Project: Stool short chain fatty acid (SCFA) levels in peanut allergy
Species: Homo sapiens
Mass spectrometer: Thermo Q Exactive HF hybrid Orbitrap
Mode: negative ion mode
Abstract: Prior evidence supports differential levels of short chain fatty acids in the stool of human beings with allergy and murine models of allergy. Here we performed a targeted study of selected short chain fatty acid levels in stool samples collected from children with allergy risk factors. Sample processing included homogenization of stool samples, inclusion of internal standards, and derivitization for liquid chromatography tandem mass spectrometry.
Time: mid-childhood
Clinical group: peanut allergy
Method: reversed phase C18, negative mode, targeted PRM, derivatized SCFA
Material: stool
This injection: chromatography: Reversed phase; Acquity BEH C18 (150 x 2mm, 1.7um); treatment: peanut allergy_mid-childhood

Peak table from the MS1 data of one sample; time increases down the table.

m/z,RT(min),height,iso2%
318.8753,8.44,5.7e3,-
429.8601,8.44,5.6e3,-
364.8783,8.44,5.2e3,-
329.0071,8.45,7.5e3,-
229.9010,8.45,6.1e3,-
216.0130,8.45,6.0e3,-
306.0735,8.46,1.9e4,-
223.2013,8.46,1.4e4,-
267.0265,8.46,5.9e3,-
242.9862,8.46,5.8e3,-
450.1677,8.46,2.1e4,-
300.0993,8.46,1.3e4,-
355.8624,8.46,5.5e3,-
346.1048,8.46,1.5e4,-
228.9085,8.46,7.2e3,-
234.0522,8.46,6.3e3,-
207.0508,8.46,6.1e3,-
154.8977,8.46,5.8e3,-
291.8840,8.46,5.4e3,-
320.9040,8.47,5.9e3,-
162.9982,8.47,5.1e3,-
219.8624,8.47,8.7e3,-
212.9106,8.47,7.0e3,-
202.9180,8.47,5.5e3,-
241.8920,8.48,1.8e4,-
273.9186,8.48,1.2e4,-
235.0000,8.48,1.1e4,-
190.9931,8.48,7.5e3,-
361.0134,8.48,7.4e3,-
215.0134,8.48,5.9e3,-
185.0742,8.48,5.3e3,-
339.9089,8.48,5.3e3,-
235.9906,8.48,1.7e4,-
314.8512,8.48,5.9e3,-
182.9767,8.48,5.6e3,-
310.1604,8.49,1.0e4,-
242.8748,8.49,6.0e3,-
309.8704,8.49,5.5e3,-
352.9883,8.49,5.3e3,-
307.1415,8.49,2.4e4,-
340.2037,8.49,6.0e3,-
379.0040,8.49,5.2e3,-
221.8423,8.49,6.5e3,-
363.0091,8.49,6.1e3,-
187.0065,8.50,6.1e3,-
231.0087,8.51,6.8e3,-
226.9274,8.51,6.7e3,-
152.9776,8.51,6.5e3,-
393.0198,8.51,5.8e3,-
294.1100,8.51,2.4e4,-
193.9263,8.51,9.1e3,-
287.9129,8.51,5.6e3,-
295.0213,8.51,5.5e3,-
237.0154,8.52,5.8e3,-
164.0458,8.52,5.1e3,-
170.8325,8.52,1.7e4,-
367.0201,8.52,6.2e3,-
153.0160,8.52,6.1e3,-
190.9932,8.53,8.3e3,-
267.9090,8.53,9.0e3,-
298.1208,8.53,7.8e3,-
235.0035,8.53,6.5e3,-
185.0062,8.55,6.1e3,-
346.9976,8.55,5.9e3,-
307.8752,8.55,7.3e3,-
217.0292,8.55,5.9e3,-
225.9157,8.56,5.9e3,-
257.9192,8.56,5.5e3,-
386.9904,8.56,5.3e3,-
183.0061,8.56,8.2e3,-
250.1450,8.56,8.0e3,-
174.9970,8.56,8.0e3,-
213.1130,8.56,6.8e3,-
235.8617,8.57,1.7e4,-
403.8788,8.57,7.2e3,-
355.0038,8.57,6.0e3,-
215.0134,8.57,5.7e3,-
161.9128,8.57,7.9e3,-
345.0182,8.57,6.3e3,-
352.9884,8.57,6.0e3,-
207.0508,8.57,6.0e3,-
226.9004,8.57,6.1e3,-
214.0485,8.57,5.6e3,-
207.0047,8.57,5.3e3,-
251.8223,8.58,5.9e3,-
162.9981,8.58,5.1e3,-
269.0257,8.59,7.7e3,-
405.0175,8.59,7.0e3,-
187.0065,8.59,6.1e3,-
333.0383,8.59,7.7e3,-
177.0399,8.59,6.6e3,-
230.8999,8.59,5.8e3,-
329.0434,8.59,5.6e3,-
317.0433,8.59,5.4e3,-
343.0227,8.60,5.4e3,-
255.0064,8.60,6.1e3,-
429.8600,8.60,5.7e3,-
164.9281,8.60,8.3e3,-
316.9868,8.60,7.7e3,-
291.8840,8.60,5.8e3,-
323.9096,8.60,5.7e3,-
311.0164,8.61,6.4e3,-
188.9326,8.62,6.5e3,-
170.9867,8.62,9.0e3,-
380.2377,8.62,7.0e3,-
216.0129,8.62,7.0e3,-
231.0088,8.62,5.7e3,-
217.0292,8.63,5.3e3,-
223.2013,8.63,2.5e4,-
317.0432,8.63,5.2e3,-
160.9147,8.63,5.2e3,-
219.9231,8.64,1.0e4,-
476.2847,8.64,9.9e3,-
436.8776,8.64,6.1e3,-
218.9632,8.64,6.0e3,-
324.0173,8.64,5.9e3,-
450.1022,8.64,2.3e4,-
455.0939,8.64,1.4e4,-
150.9460,8.64,9.5e3,-
297.8977,8.64,8.1e3,-
254.8923,8.64,8.0e3,-
278.9901,8.64,6.4e3,-
327.8596,8.64,5.6e3,-
388.1034,8.65,1.1e4,-
373.1562,8.65,9.0e3,-
373.0906,8.65,7.4e3,-
256.8898,8.65,7.3e3,-
485.9950,8.65,7.1e3,-
263.0151,8.65,6.9e3,-
155.9307,8.65,6.3e3,-
177.0398,8.65,6.0e3,-
427.0415,8.65,5.8e3,-
249.0156,8.65,5.6e3,-
182.9768,8.65,5.6e3,-
236.7589,8.65,5.4e3,-
483.9971,8.65,1.0e4,-
187.0065,8.65,7.0e3,-
242.8746,8.65,6.6e3,-
346.1370,8.65,1.2e4,-
207.9843,8.66,6.8e3,-
351.0289,8.66,6.6e3,-
379.0039,8.66,5.5e3,-
213.1039,8.67,1.6e4,-
259.8164,8.67,1.4e4,-
295.0213,8.67,5.5e3,-
164.9962,8.67,5.4e3,-
301.0319,8.67,7.4e3,-
311.0164,8.67,5.3e3,-
251.0513,8.67,5.1e3,-
170.9865,8.68,8.4e3,-
285.1136,8.68,7.8e3,-
257.9192,8.68,6.8e3,-
213.8729,8.68,5.6e3,-
235.9906,8.68,1.8e4,-
304.9176,8.68,1.1e4,-
256.9856,8.68,6.3e3,-
201.0541,8.68,5.8e3,-
310.9965,8.68,5.8e3,-
207.0508,8.68,5.7e3,-
429.8602,8.68,5.5e3,-
197.0755,8.68,2.1e4,-
194.0566,8.68,7.9e3,-
195.0023,8.68,5.4e3,-
196.9544,8.69,6.6e3,-
325.0968,8.69,6.4e3,-
207.0047,8.69,6.3e3,-
413.2011,8.69,9.9e3,-
317.8306,8.69,8.5e3,-
158.0815,8.69,5.3e3,-
229.9010,8.70,5.2e3,-
350.8587,8.70,1.0e4,-
343.0226,8.70,6.0e3,-
278.9901,8.70,5.8e3,-
415.0217,8.70,5.6e3,-
291.8840,8.70,5.3e3,-
379.1880,8.71,7.8e3,-
251.1290,8.71,7.4e3,-
342.8251,8.71,7.0e3,-
427.0414,8.71,6.7e3,-
355.0036,8.71,6.5e3,-
386.9902,8.71,6.2e3,-
222.8991,8.71,5.6e3,-
244.0987,8.72,8.4e3,-
255.0063,8.72,5.6e3,-
288.9368,8.72,5.6e3,-
271.0413,8.72,5.7e3,-
217.1635,8.73,1.6e4,-
226.9006,8.73,6.6e3,-
481.0135,8.73,5.6e3,-
188.9326,8.73,5.5e3,-
317.0431,8.73,5.3e3,-
187.0065,8.73,5.2e3,-
235.8616,8.73,1.7e4,-
207.8777,8.73,6.8e3,-
332.9224,8.73,5.7e3,-
269.0021,8.73,5.2e3,-
164.9282,8.74,8.4e3,-
164.9962,8.74,6.6e3,-
215.0134,8.74,6.3e3,-
352.8725,8.74,6.1e3,-
229.9372,8.74,5.2e3,-
219.9498,8.74,8.1e3,-
174.9970,8.74,7.6e3,-
249.0193,8.74,5.2e3,-
170.9866,8.75,1.1e4,-
185.0272,8.75,6.5e3,-
237.0154,8.75,6.3e3,-
324.8590,8.75,6.1e3,-
185.0062,8.75,5.4e3,-
322.8871,8.75,8.2e3,-
222.9109,8.75,6.8e3,-
229.9010,8.75,6.4e3,-
216.0129,8.75,6.0e3,-
352.9882,8.75,5.8e3,-
311.0165,8.75,5.8e3,-
269.0256,8.75,5.2e3,-
306.9824,8.76,1.1e4,-
487.2378,8.76,8.4e3,-
253.1084,8.76,7.5e3,-
318.8752,8.77,6.0e3,-
183.0068,8.77,5.7e3,-
441.2039,8.77,5.9e3,-
217.0292,8.77,5.3e3,-
315.8335,8.78,1.1e4,-
181.0087,8.78,5.6e3,-
324.0172,8.78,5.3e3,-
226.9005,8.79,6.9e3,-
295.0213,8.79,6.7e3,-
263.0151,8.79,6.1e3,-
235.0035,8.79,5.5e3,-
397.0310,8.80,7.6e3,-
235.9905,8.80,1.7e4,-
373.1748,8.80,9.4e3,-
341.1641,8.80,6.8e3,-
314.8743,8.80,6.2e3,-
257.9191,8.80,6.0e3,-
367.7688,8.81,9.0e3,-
207.9842,8.81,6.3e3,-
221.8422,8.81,5.9e3,-
492.7864,8.81,5.9e3,-
394.8872,8.81,8.3e3,-
494.7842,8.81,7.5e3,-
222.9109,8.81,6.2e3,-
269.0256,8.81,6.1e3,-
249.0192,8.81,6.1e3,-
347.2443,8.81,5.7e3,-
314.8511,8.81,5.5e3,-
170.9867,8.82,1.5e4,-
233.9665,8.82,6.4e3,-
327.9922,8.82,5.7e3,-
264.8771,8.82,5.5e3,-
465.2472,8.82,8.4e3,-
181.0864,8.82,6.1e3,-
317.0431,8.82,5.5e3,-
260.9969,8.82,7.1e3,-
288.9368,8.82,5.5e3,-
347.0139,8.82,5.2e3,-
257.0019,8.83,7.0e3,-
369.0192,8.83,6.3e3,-
182.9767,8.83,7.5e3,-
301.0319,8.84,6.9e3,-
183.0051,8.84,6.3e3,-
242.8747,8.84,5.7e3,-
190.9932,8.84,1.8e4,-
369.9472,8.85,7.0e3,-
429.8599,8.85,5.7e3,-
472.1591,8.86,2.2e4,-
170.9867,8.86,1.4e4,-
227.1287,8.86,8.8e3,-
393.0197,8.86,5.6e3,-
225.9155,8.86,5.5e3,-
174.9971,8.86,8.7e3,-
361.0134,8.86,8.1e3,-
272.9970,8.86,5.6e3,-
343.0225,8.86,5.4e3,-
269.0021,8.87,5.6e3,-
272.9807,8.87,5.2e3,-
164.9281,8.87,8.2e3,-
235.0035,8.87,6.2e3,-
346.9975,8.87,5.9e3,-
278.9902,8.87,5.7e3,-
387.0102,8.87,5.5e3,-
312.9731,8.88,8.9e3,-
436.2095,8.88,8.4e3,-
237.0154,8.88,5.9e3,-
177.0398,8.88,5.9e3,-
415.0216,8.88,5.8e3,-
385.0310,8.88,5.6e3,-
292.0110,8.88,5.4e3,-
299.9193,8.88,1.3e4,-
310.9965,8.88,6.9e3,-
215.0134,8.88,6.2e3,-
269.0257,8.88,5.7e3,-
254.8922,8.88,5.7e3,-
152.9776,8.88,5.5e3,-
291.8840,8.88,5.1e3,-
207.0507,8.89,5.3e3,-
217.1635,8.90,2.3e4,-
329.0433,8.90,6.7e3,-
271.0413,8.90,6.5e3,-
184.8956,8.90,6.4e3,-
207.9836,8.90,5.2e3,-
276.1607,8.90,1.4e4,-
155.9306,8.90,6.2e3,-
185.0272,8.90,5.5e3,-
182.9767,8.91,7.3e3,-
311.0164,8.91,7.3e3,-
332.9223,8.92,5.8e3,-
170.9867,8.93,1.3e4,-
318.9824,8.93,6.3e3,-
271.0413,8.93,5.4e3,-
219.0448,8.93,1.9e4,-
305.0071,8.93,1.8e4,-
437.0986,8.93,1.8e4,-
313.0120,8.93,9.8e3,-
338.9886,8.93,8.0e3,-
226.9003,8.93,6.3e3,-
433.8719,8.93,5.7e3,-
217.0292,8.93,5.6e3,-
324.1728,8.94,1.4e4,-
464.1176,8.94,9.7e3,-
297.0169,8.94,6.4e3,-
439.0957,8.94,5.8e3,-
324.8590,8.94,5.5e3,-
370.8869,8.94,5.4e3,-
164.9281,8.94,8.1e3,-
294.9989,8.94,5.7e3,-
343.0027,8.94,5.6e3,-
159.1018,8.95,1.1e4,-
174.9968,8.95,9.2e3,-
305.9180,8.95,5.2e3,-
216.0129,8.95,5.4e3,-
237.1107,8.96,1.7e4,-
477.0385,8.96,5.8e3,-
230.8999,8.96,5.6e3,-
207.8772,8.96,6.8e3,-
352.9882,8.96,6.6e3,-
310.9965,8.96,6.6e3,-
369.0193,8.96,6.4e3,-
307.8752,8.96,6.2e3,-
152.9776,8.97,7.1e3,-
254.8922,8.97,6.7e3,-
237.0766,8.97,6.5e3,-
318.8751,8.97,5.3e3,-
190.9932,8.97,1.9e4,-
334.1025,8.97,1.8e4,-
302.0916,8.97,1.7e4,-
365.0032,8.97,1.1e4,-
277.0116,8.97,8.7e3,-
253.0306,8.97,7.2e3,-
329.1107,8.98,1.9e4,-
170.9867,8.98,1.5e4,-
344.1447,8.98,1.1e4,-
363.0059,8.98,1.1e4,-
265.0307,8.98,8.5e3,-
226.9006,8.98,7.2e3,-
222.9109,8.98,6.1e3,-
235.8639,8.98,5.8e3,-
194.9054,8.98,9.8e3,-
345.0182,8.98,7.0e3,-
267.1120,8.98,5.3e3,-
415.2167,8.99,7.0e3,-
329.0070,8.99,6.8e3,-
327.9922,8.99,6.0e3,-
347.0136,8.99,6.0e3,-
341.1258,8.99,1.1e4,-
168.0295,8.99,7.3e3,-
324.8590,8.99,5.5e3,-
314.8743,8.99,5.4e3,-
230.8999,9.00,6.0e3,-
257.0020,9.00,5.7e3,-
342.8252,9.00,5.2e3,-
403.8788,9.00,7.8e3,-
356.0236,9.00,6.1e3,-
364.8781,9.00,6.1e3,-
170.9867,9.01,1.3e4,-
257.1859,9.01,1.1e4,-
207.0047,9.01,7.5e3,-
200.9191,9.01,7.1e3,-
155.9306,9.01,6.2e3,-
207.0247,9.01,5.7e3,-
164.9281,9.01,7.6e3,-
250.1450,9.01,6.4e3,-
343.0225,9.01,5.5e3,-
271.0413,9.01,5.2e3,-
215.0134,9.02,6.3e3,-
421.0131,9.02,5.7e3,-
268.0764,9.02,1.3e4,-
234.1581,9.02,7.5e3,-
164.0458,9.02,5.4e3,-
292.0110,9.02,6.6e3,-
185.0272,9.02,6.1e3,-
217.0292,9.02,5.5e3,-
160.9347,9.03,1.7e4,-
356.9995,9.03,1.6e4,-
184.8950,9.03,6.5e3,-
207.0508,9.03,5.8e3,-
245.0046,9.03,6.3e3,-
185.0062,9.03,5.9e3,-
190.9932,9.04,2.1e4,-
